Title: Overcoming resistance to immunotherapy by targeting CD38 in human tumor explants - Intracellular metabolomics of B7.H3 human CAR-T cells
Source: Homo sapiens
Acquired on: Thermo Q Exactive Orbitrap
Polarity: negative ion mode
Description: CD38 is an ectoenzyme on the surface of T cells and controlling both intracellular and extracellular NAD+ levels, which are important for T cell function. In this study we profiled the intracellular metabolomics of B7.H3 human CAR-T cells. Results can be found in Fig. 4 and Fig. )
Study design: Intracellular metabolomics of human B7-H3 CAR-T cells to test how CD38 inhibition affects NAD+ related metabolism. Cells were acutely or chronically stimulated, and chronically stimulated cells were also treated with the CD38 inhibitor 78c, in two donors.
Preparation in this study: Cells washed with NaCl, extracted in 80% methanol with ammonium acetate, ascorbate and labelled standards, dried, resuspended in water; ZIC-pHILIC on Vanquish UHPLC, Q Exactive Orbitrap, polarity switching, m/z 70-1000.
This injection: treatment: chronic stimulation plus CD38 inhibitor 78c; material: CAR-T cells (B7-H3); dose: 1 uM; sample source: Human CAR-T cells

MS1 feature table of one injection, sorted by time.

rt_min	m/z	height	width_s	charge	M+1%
17.94	228.970	3.2e5	13	-	-
17.94	228.956	2.5e5	13	-	-
17.96	124.971	6.3e5	21	-	-
17.96	855.728	5.1e5	15	-	-
17.96	323.905	4.6e5	14	-	-
17.96	527.328	4.0e5	11	-	-
17.96	697.106	3.5e5	11	-	-
17.96	478.856	3.1e5	17	-	-
17.96	141.981	3.0e5	14	-	-
17.96	919.699	2.9e5	20	-	-
17.96	230.947	2.7e5	14	-	-
17.96	482.871	2.5e5	8	-	-
17.98	100.001	5.9e5	19	-	-
17.98	417.860	4.1e5	21	-	-
17.98	315.901	2.9e5	15	-	-
17.98	182.964	2.7e5	59	-	-
18.00	898.207	8.0e5	19	-	-
18.00	719.096	6.9e5	14	-	-
18.00	838.394	6.0e5	23	-	-
18.00	186.972	4.6e5	18	-	-
18.00	100.989	3.7e5	13	-	-
18.00	895.705	2.9e5	11	-	-
18.02	984.174	5.8e5	18	-	-
18.02	790.074	4.3e5	5	-	-
18.02	310.901	1.8e5	10	-	-
18.03	732.428	4.1e5	6	-	-
18.03	163.016	3.3e5	6	-	-
18.03	972.685	2.9e5	13	-	-
18.03	346.913	1.9e5	9	-	-
18.05	254.928	4.1e5	22	-	-
18.05	171.012	2.4e5	13	-	-
18.07	194.939	2.2e5	9	-	-
18.09	860.718	3.2e5	6	-	-
18.11	825.395	2.8e5	9	-	-
18.11	187.960	1.9e5	7	-	-
18.13	240.949	2.4e5	14	-	-
18.15	200.957	3.8e5	43	-	-
18.15	737.417	3.6e5	6	-	-
18.15	852.713	3.0e5	12	-	-
18.15	843.383	2.5e5	9	-	-
18.15	958.678	1.9e5	9	-	-
18.15	332.900	1.6e5	5	-	-
18.17	461.836	2.5e5	10	-	-
18.17	900.694	2.5e5	8	-	-
18.17	914.024	2.3e5	8	-	-
18.17	949.348	2.1e5	10	-	-
18.17	936.015	1.4e5	6	-	-
18.19	693.763	6.1e5	9	-	-
18.19	779.732	5.6e5	8	-	-
18.19	799.728	4.1e5	9	1	38
18.19	832.712	3.6e5	8	-	-
18.19	885.696	3.2e5	8	-	-
18.19	905.693	3.0e5	8	-	-
18.19	808.061	2.8e5	8	-	-
18.19	865.373	2.2e5	7	-	-
18.19	794.730	2.1e5	9	-	-
18.19	830.051	2.0e5	9	-	-
18.19	724.087	1.9e5	7	-	-
18.21	375.868	7.7e5	14	1	9
18.21	673.768	6.9e5	8	1	18
18.21	726.749	5.9e5	9	1	17
18.21	620.784	5.9e5	8	1	23
18.21	567.801	5.8e5	7	-	-
18.21	746.745	4.9e5	10	-	-
18.21	759.409	2.3e5	6	-	-
18.21	938.677	1.9e5	8	-	-
18.21	342.882	1.5e5	10	-	-
18.21	668.763	1.5e5	12	-	-
18.23	408.854	1.2e6	12	-	-
18.23	355.872	9.4e5	13	1	11
18.23	640.780	5.9e5	9	-	-
18.23	840.702	5.8e5	9	1	17
18.23	587.797	2.5e5	8	-	-
18.23	328.888	1.6e5	15	-	-
18.23	356.374	1.6e5	9	2	64
18.23	727.250	1.5e5	6	2	68
18.25	522.805	8.5e5	15	1	6
18.25	628.771	8.1e5	11	1	12
18.25	734.736	5.3e5	9	1	26
18.25	562.798	5.0e5	13	-	-
18.25	701.750	4.5e5	7	1	24
18.25	946.667	4.4e5	10	-	-
18.25	284.898	4.3e5	14	-	-
18.25	648.767	3.9e5	8	1	30
18.25	754.733	2.8e5	7	1	25
18.25	787.719	2.4e5	7	1	35
18.25	222.923	1.9e5	15	-	-
18.25	815.701	1.5e5	5	-	-
18.27	681.754	3.8e5	8	-	-
18.27	807.714	2.7e5	7	-	-
18.27	856.676	2.7e5	9	-	-
18.27	742.721	2.2e5	6	-	-
18.27	762.719	2.2e5	6	-	-
18.27	469.823	1.9e5	7	-	-
18.27	595.784	1.9e5	8	1	35
18.27	795.706	1.6e5	7	-	-
18.29	363.859	4.3e5	9	1	19
18.29	750.712	3.5e5	8	1	21
18.29	636.758	2.8e5	7	1	29
18.29	962.641	2.7e5	7	-	-
